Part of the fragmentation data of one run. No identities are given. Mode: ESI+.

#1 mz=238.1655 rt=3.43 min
220.108 100
167.991 41
221.170 41
202.236 21
103.848 21
206.216 20
192.099 17
154.124 16
178.136 15
156.196 13
73.026 10
131.964 9
126.162 8
136.077 8

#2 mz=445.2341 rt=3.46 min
387.102 100
333.150 60
359.930 55
427.214 49
428.366 39
409.279 36
309.198 31
426.506 28
325.398 22
413.248 22
339.301 20
383.148 19
289.215 19
433.432 18

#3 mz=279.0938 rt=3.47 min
261.191 100
195.159 51
205.047 27
173.121 24
219.056 22
233.152 21
177.141 17
145.094 15
262.263 14
123.139 13
251.133 13
203.253 10
167.001 9
81.109 9

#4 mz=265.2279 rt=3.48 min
192.110 100
176.109 60
220.133 40
72.088 33
177.109 20
247.144 14
206.095 10
183.104 4
178.194 3
131.107 3
219.155 2
207.127 2

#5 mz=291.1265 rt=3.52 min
259.104 100
217.019 47
157.089 14
273.103 12
185.090 6
235.038 3
99.134 3
245.232 3
215.094 2
274.251 2
117.129 2

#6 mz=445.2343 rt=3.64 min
427.384 100
428.384 98
333.098 90
339.395 63
387.377 59
385.240 43
343.408 43
403.097 39
389.207 39
436.943 37
360.176 27
404.137 23
329.259 21
399.270 21

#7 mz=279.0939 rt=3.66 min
195.082 100
89.089 37
173.059 36
177.010 31
133.076 27
217.095 11
261.234 9
233.184 7
205.102 7
235.180 5
191.175 4
151.100 4
85.120 4
129.116 3

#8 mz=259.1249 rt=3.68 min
241.254 100
213.194 65
227.278 38
232.074 35
242.227 24
203.194 20
199.238 16
217.161 14
231.107 13
205.142 13
191.051 9
173.004 9
142.175 9
153.072 9

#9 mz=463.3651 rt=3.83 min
376.389 100
445.246 57
343.284 15
446.252 12
344.225 10
419.275 7
375.661 6
422.310 6
171.111 6
435.187 5
403.234 5
405.323 5
427.132 4
392.147 4

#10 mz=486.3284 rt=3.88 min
469.217 100
385.140 30
235.042 19
173.085 16
217.071 14
103.008 11
279.147 7
147.082 4
265.119 3
191.139 3
323.167 2
177.138 2
467.419 2
133.087 2

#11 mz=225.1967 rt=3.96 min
207.125 100
179.167 50
189.198 39
197.148 23
161.108 21
150.881 21
208.004 20
109.056 16
149.165 15
105.109 15
180.093 11
169.147 9
165.158 7
95.085 7

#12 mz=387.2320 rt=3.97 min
369.323 100
331.270 56
329.204 32
281.240 31
105.143 29
368.365 26
327.284 25
370.154 21
285.282 17
355.195 17
273.336 17
287.212 16
343.242 13
259.109 12

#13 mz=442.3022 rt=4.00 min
425.228 100
341.166 27
173.088 12
235.162 10
103.012 9
217.151 9
279.182 3
265.192 2

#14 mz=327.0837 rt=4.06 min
116.043 100
193.981 87
309.138 24
267.154 21
185.069 12
176.067 7
251.097 6
291.209 5
269.089 5
295.249 5
159.024 3
310.163 3
255.207 3
189.123 3

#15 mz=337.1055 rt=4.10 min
319.262 100
103.050 30
301.323 30
279.086 24
320.248 22
238.294 22
253.162 19
295.271 19
291.251 17
235.251 14
309.305 14
187.219 9
229.179 8
212.267 8

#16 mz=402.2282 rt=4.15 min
342.057 100
344.261 90
385.370 80
366.383 77
356.420 52
317.219 41
324.077 38
266.127 37
254.218 37
320.142 31
258.255 31
343.089 29
365.452 28
289.289 25

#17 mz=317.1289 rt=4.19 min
271.176 100
299.221 86
256.250 25
243.268 23
253.148 18
282.196 15
261.060 15
258.093 14
105.115 13
151.119 13
239.142 13
285.208 10
289.091 10
228.197 9

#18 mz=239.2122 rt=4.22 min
157.119 100
221.131 59
133.117 33
112.092 28
203.156 18
177.160 17
211.089 10
151.133 10
100.125 9
88.016 7
181.201 6
222.268 5
197.137 5
179.203 4

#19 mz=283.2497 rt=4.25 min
266.255 100
248.265 69
116.074 53
265.206 42
247.221 13
251.237 10
185.239 7
149.177 6
128.152 5
177.184 4
170.149 4
111.104 4
184.170 4
210.226 3

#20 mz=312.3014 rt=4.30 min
248.039 100
147.177 91
304.678 90
164.810 85

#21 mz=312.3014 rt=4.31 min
294.198 100
295.234 57
276.233 22
252.124 14
266.256 13
210.120 13
267.284 11
284.355 8
268.119 8
190.087 8
277.324 7
249.231 6
209.065 5
253.235 5

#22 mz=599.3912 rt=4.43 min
298.151 100
385.299 78
467.373 57
416.246 53
216.092 42
499.343 19
302.166 19
184.198 9
541.278 5
460.452 4
202.123 4
424.389 4
487.597 4
411.449 4

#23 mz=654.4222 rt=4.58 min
637.325 100
339.213 22
636.518 14
267.188 5
605.290 4
635.281 3
637.937 3
547.232 2
209.175 2

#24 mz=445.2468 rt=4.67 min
427.286 100
428.316 35
409.202 27
347.834 20
337.727 20
333.047 19
385.865 18
315.093 18
211.114 16
404.064 13
420.366 13
389.174 12
360.202 12
206.202 11

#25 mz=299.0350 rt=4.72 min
100.086 100
225.895 17
281.230 13
280.304 4
253.212 3
282.280 3
263.282 2

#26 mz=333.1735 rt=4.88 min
185.027 100
259.100 69
175.043 31
333.174 24
277.111 16
203.038 15
231.105 12
113.042 8
157.032 7
129.037 5

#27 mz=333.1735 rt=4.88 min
259.076 100
315.135 34
184.996 33
277.056 20
202.977 4
241.104 3
258.066 3

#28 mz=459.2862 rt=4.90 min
441.259 100
440.281 28
331.227 17
229.089 15
230.091 15
359.190 14
330.231 13
231.102 12
341.157 11
423.280 11
358.194 10
211.088 8
212.065 8
329.209 7

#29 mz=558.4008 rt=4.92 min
541.300 100
429.217 31
235.040 17
285.072 16
201.051 16
191.016 10
245.114 10
540.653 8
447.117 5
279.056 4
297.113 4
323.069 4
385.214 3
539.505 3

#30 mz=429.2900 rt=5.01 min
117.024 100
371.200 54
412.209 16
411.214 13
393.311 9
369.248 8
373.146 7
388.259 6
383.198 4
286.139 3
287.347 3
321.345 3
401.131 3
270.213 2

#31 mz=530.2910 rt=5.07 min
134.961 100
419.181 88
518.823 11
419.798 3

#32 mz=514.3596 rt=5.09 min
497.211 100
385.149 39
234.994 19
245.077 17
201.053 16
495.534 5
279.046 4
191.107 4
146.970 3
157.097 3
132.962 3
323.137 3
309.151 2
221.105 2

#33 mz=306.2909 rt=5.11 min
288.160 100
289.249 38
278.347 30
250.252 30
260.323 23
207.214 22
264.965 17
133.098 13
219.237 11
221.150 10
135.088 9
100.122 8
170.193 8
271.293 8

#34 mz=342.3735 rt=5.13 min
324.329 100
325.289 46
307.357 18
309.670 16
281.754 16
241.966 9
222.025 8
95.070 8
304.097 7
241.231 7
219.169 7
268.282 7
297.328 7
109.099 7

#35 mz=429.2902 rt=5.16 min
117.042 100
371.203 40
411.237 5
116.098 4
393.250 3
412.219 2

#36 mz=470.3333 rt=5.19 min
453.267 100
341.178 37
201.137 17
235.080 12
245.176 10
103.027 9
279.054 4
265.125 3
453.913 2

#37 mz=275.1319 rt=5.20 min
172.991 100
215.031 74
242.947 34
201.048 17
257.304 7
199.135 7
155.201 5
229.087 3

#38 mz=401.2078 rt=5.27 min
383.271 100
365.384 43
340.410 27
355.440 14
265.230 13
301.280 11
325.345 10
199.230 8
203.038 8
175.097 8
257.151 8
201.095 8
207.212 7
341.206 6

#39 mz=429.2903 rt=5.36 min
117.068 100
371.173 41
411.314 39
412.383 34
370.092 10
318.936 5
420.465 5
299.147 5
297.252 4
369.325 4
393.405 4
346.271 4
388.166 3
364.961 3

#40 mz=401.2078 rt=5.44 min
383.236 100
365.364 29
341.248 16
301.214 10
384.248 10
359.081 8
201.145 8
343.263 7
243.237 7
140.163 6
193.204 6
298.997 6
355.381 5
157.031 5

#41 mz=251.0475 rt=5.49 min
233.161 100
177.025 30
205.227 30
215.134 24
117.095 18
193.065 16
206.079 14
133.108 14
175.098 13
209.256 11
234.185 10
131.081 10
81.113 9
180.209 9

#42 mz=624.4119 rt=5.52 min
607.357 100
309.126 22
606.717 18
339.190 5
513.323 3
606.015 3
575.327 2

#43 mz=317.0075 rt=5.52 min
148.025 100
150.021 99
116.053 30
118.049 11
149.028 5

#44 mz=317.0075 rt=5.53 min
149.971 100
147.964 95
116.028 91
118.006 31
117.079 8
149.040 7
271.171 5
88.105 5
299.101 4
167.938 4
289.333 3
89.992 2

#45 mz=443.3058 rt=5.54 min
117.055 100
385.123 59
426.287 31
425.094 26
407.325 26
402.079 16
384.109 15
382.973 14
345.260 6
397.071 5
415.177 4
405.241 4
427.490 4
360.923 4

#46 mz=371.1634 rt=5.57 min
259.159 100
241.107 62
146.966 45
311.156 41
353.301 39
129.079 36
315.186 34
309.215 25
111.046 14
283.233 14
297.181 12
325.374 12
329.107 12
268.258 11

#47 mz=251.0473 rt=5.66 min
233.163 100
181.139 19
215.151 15
191.111 11
195.068 9
117.155 7
189.228 7
137.099 7
175.204 6
95.117 5
209.911 4
149.126 4
234.224 4
223.169 3

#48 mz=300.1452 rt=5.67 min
282.341 100
283.244 49
254.201 10
226.158 10
258.317 8
239.254 6
281.259 6
200.211 5
241.103 5
199.059 5
168.136 4
265.200 4
190.113 4
264.249 4

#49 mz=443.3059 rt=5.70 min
117.051 100
385.075 57
425.324 19
383.027 9
426.233 9
407.240 8
383.874 6
424.362 4
402.341 3
397.273 3
377.835 3
392.847 3
434.887 3
382.383 2

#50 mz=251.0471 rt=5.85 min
233.189 100
191.106 17
209.157 15
215.179 14
137.175 10
149.186 8
181.202 8
193.244 8
175.181 6
234.180 6
173.171 4
180.063 4
167.150 4
109.020 3

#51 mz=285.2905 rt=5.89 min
285.291 100
240.233 55

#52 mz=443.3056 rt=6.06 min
116.973 100
385.192 98
337.233 38
425.291 35
411.228 32
379.222 27
407.189 24
384.321 22
369.269 19
426.435 18
402.098 12
383.158 12
323.290 9
271.201 6

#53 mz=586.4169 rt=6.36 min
569.266 100
429.187 30
285.096 25
273.157 18
235.050 15
229.096 15
307.146 13
191.013 8
279.025 6
433.170 5
415.219 5
265.127 4
176.993 3
133.120 3

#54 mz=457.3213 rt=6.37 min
117.016 100
399.255 40
439.313 29
440.263 12
421.278 10
398.053 10
397.072 8
329.248 7
416.210 7
229.156 7
438.682 5
415.215 5
330.245 5
339.298 5

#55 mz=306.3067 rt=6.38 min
213.267 100
212.211 67
91.078 14
214.226 8
289.294 8
92.088 7
288.229 6
156.206 4
271.056 4
249.251 3

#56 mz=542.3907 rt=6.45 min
525.262 100
385.179 52
235.038 23
229.111 20
273.137 20
279.099 7
146.977 5
191.049 3
185.192 3
176.982 3
221.066 3
323.064 3
133.037 3
523.833 3

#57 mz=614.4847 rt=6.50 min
597.404 100
596.776 17
227.112 14
173.049 11
231.042 7
346.973 3
289.177 3
232.950 3
595.428 2
415.189 2
291.066 2

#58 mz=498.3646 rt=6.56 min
481.292 100
341.198 47
229.167 17
235.092 15
273.201 13
103.007 7
279.083 4
481.904 3
191.022 3
265.236 2
177.074 2
146.987 2

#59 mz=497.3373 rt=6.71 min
426.268 100
480.384 83
479.461 19
437.209 10
469.366 8
439.183 6
441.247 5
256.207 4
391.283 4
329.967 4
373.035 3
376.406 2
454.945 2
184.127 2

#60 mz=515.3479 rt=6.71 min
426.231 100
497.363 46
444.139 29
506.566 18
496.602 15
498.397 11
346.427 11
457.148 9
421.258 7
415.205 7
455.053 5
377.319 5
426.965 4
295.130 3

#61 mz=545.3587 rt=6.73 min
527.451 100
528.393 67
485.284 61
184.093 26
402.293 19
487.401 16
472.561 16
526.714 14
346.395 14
537.473 10
468.109 9
436.392 9
136.161 7
481.293 7

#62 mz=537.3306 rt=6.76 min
466.293 100
192.004 22
346.334 19
537.328 14
448.282 10
210.002 10
266.027 8
120.967 7
195.003 4
481.289 3

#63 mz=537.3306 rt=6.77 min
466.332 100
519.345 25
481.312 11
192.039 10
520.349 6
448.306 6
437.158 4
266.056 2

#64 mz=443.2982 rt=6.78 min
426.363 100
425.288 95
383.138 42
435.181 31
434.340 25
411.410 24
364.702 23
385.472 20
228.053 19
415.375 18
337.190 16
384.090 16
311.296 15
408.246 14

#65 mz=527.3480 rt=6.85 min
510.396 100
518.410 94
386.346 86
509.408 83
255.221 59
327.252 34
328.255 33
256.281 26
508.665 18
466.243 15
484.266 14
385.349 12
469.306 12
468.493 11

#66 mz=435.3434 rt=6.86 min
373.257 100
417.414 36
418.400 17
375.176 14
399.308 13
299.020 9
335.176 7
407.367 6
394.146 6
295.167 5
361.288 5
416.378 4
329.274 4
296.293 4

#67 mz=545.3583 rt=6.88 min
527.265 100
528.293 76
485.230 46
346.325 15
529.184 13
184.110 13
473.820 8
536.389 7
409.162 7
389.141 6
450.805 6
431.140 5
429.260 5
380.335 4

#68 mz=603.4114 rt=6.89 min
585.417 100
571.322 50
586.496 27
484.354 26
594.186 24
527.323 23
570.353 11
502.431 8
509.445 7
503.277 6
550.347 6
417.278 5
229.908 5
544.738 5

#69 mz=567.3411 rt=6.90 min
466.250 100
549.256 30
535.229 27
221.924 17
448.239 10
295.979 3

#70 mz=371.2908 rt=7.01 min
259.136 100
129.029 48
241.113 44
353.262 37
147.080 34
309.296 30
354.342 18
265.173 16
110.999 14
283.302 13
312.671 13
335.322 12
329.972 11
311.264 8

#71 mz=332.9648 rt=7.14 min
166.913 100
315.269 62
273.215 39
259.096 30
256.989 27
136.085 24
297.319 23
277.299 21
314.334 20
193.170 20
191.224 19
300.203 18
233.241 16
122.161 16

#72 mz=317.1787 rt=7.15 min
215.111 100
113.042 59
106.086 11
276.105 6
239.108 5
268.231 5
107.090 5
105.071 5
129.837 5
216.913 5
240.861 4
204.199 4
97.018 4
313.163 4

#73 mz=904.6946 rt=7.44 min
887.595 100
231.042 54
886.900 40
288.957 26
232.996 22
885.846 17
405.201 15
407.361 13
347.248 11
173.140 11
349.173 11
291.104 10
465.208 8
541.374 7

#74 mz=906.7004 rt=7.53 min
889.589 100
888.441 33
231.074 27
233.119 19
289.204 17
232.074 17
290.195 16
291.245 13
348.150 11
406.297 9
407.471 8
288.336 8
658.404 7
349.318 7

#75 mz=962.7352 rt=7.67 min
945.447 100
231.064 49
289.091 19
233.064 17
944.044 17
347.141 17
291.027 11
405.296 8
523.370 8
599.415 7
541.408 6
407.273 6
349.090 6
581.448 6

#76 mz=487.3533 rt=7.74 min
346.932 100
346.269 84
469.333 27

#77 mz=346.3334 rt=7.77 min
272.273 100
254.262 58
135.065 30
121.014 21
328.306 15
149.189 14
271.307 14
253.210 9
83.059 8
97.134 7
111.063 7
96.118 6
150.131 6
163.202 6

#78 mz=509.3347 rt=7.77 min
466.293 100
346.334 98
164.009 74
120.966 51
509.335 14
368.316 11
145.998 6
195.003 4

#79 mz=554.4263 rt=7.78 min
537.897 100
537.266 88
255.198 36

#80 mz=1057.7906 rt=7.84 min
529.401 100
184.074 68
104.107 48
511.390 14
530.405 2
258.111 2

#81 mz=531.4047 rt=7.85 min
184.074 100
104.107 46
185.078 36
186.078 26
531.406 21
105.110 14
513.397 10
348.341 2
106.111 2

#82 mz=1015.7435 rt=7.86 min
529.488 100
954.826 55
987.521 54
591.123 45
775.438 32
997.915 31
528.472 29
955.599 18
355.330 18
424.960 17
811.698 13
542.516 13
559.027 9
828.627 4

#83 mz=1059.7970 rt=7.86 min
184.074 100
530.404 77
104.107 77
529.400 53
531.407 47
185.077 20
105.110 14
512.393 9
511.390 8
513.397 6
186.079 6
258.111 3

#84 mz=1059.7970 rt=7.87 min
530.377 100
529.398 86
531.359 31
633.470 28
632.533 19
512.377 15
511.362 14
634.450 11
544.390 7
543.392 5
513.374 4
545.382 3

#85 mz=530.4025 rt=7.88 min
184.074 100
104.107 49
530.404 29
185.077 23
512.393 9
105.110 9
258.111 2
347.338 2

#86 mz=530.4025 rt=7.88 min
512.380 100
184.018 32
511.402 28
185.017 6

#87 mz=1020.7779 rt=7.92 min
1003.625 100
231.038 42
289.124 26
407.306 17
349.200 17
291.081 17
347.290 15
1002.462 10
404.959 10
233.167 10
523.384 9
465.272 8
541.427 7
463.332 6

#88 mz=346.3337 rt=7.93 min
272.293 100
254.274 71
135.040 33
121.075 26
95.121 19
149.075 17
172.206 14
328.353 12
107.095 11
150.155 8
153.118 8
96.095 8
272.894 7
136.153 7

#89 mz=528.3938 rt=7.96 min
184.074 100
528.394 47
104.107 47
510.383 9
258.110 3

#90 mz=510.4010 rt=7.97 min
493.286 100
452.304 59
255.177 18
451.304 11

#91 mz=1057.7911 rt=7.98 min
184.074 100
529.401 82
530.404 78
104.107 73
512.393 10
511.389 10
185.077 10
105.110 7
258.110 2

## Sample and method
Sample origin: Homo sapiens
Acquired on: LTQ Orbitrap Velos
Preparation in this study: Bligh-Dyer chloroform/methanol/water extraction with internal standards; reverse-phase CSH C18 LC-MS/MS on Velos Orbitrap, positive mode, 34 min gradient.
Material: cells
Treatment: mock infection
Strain: HEK293T-ACE2
Data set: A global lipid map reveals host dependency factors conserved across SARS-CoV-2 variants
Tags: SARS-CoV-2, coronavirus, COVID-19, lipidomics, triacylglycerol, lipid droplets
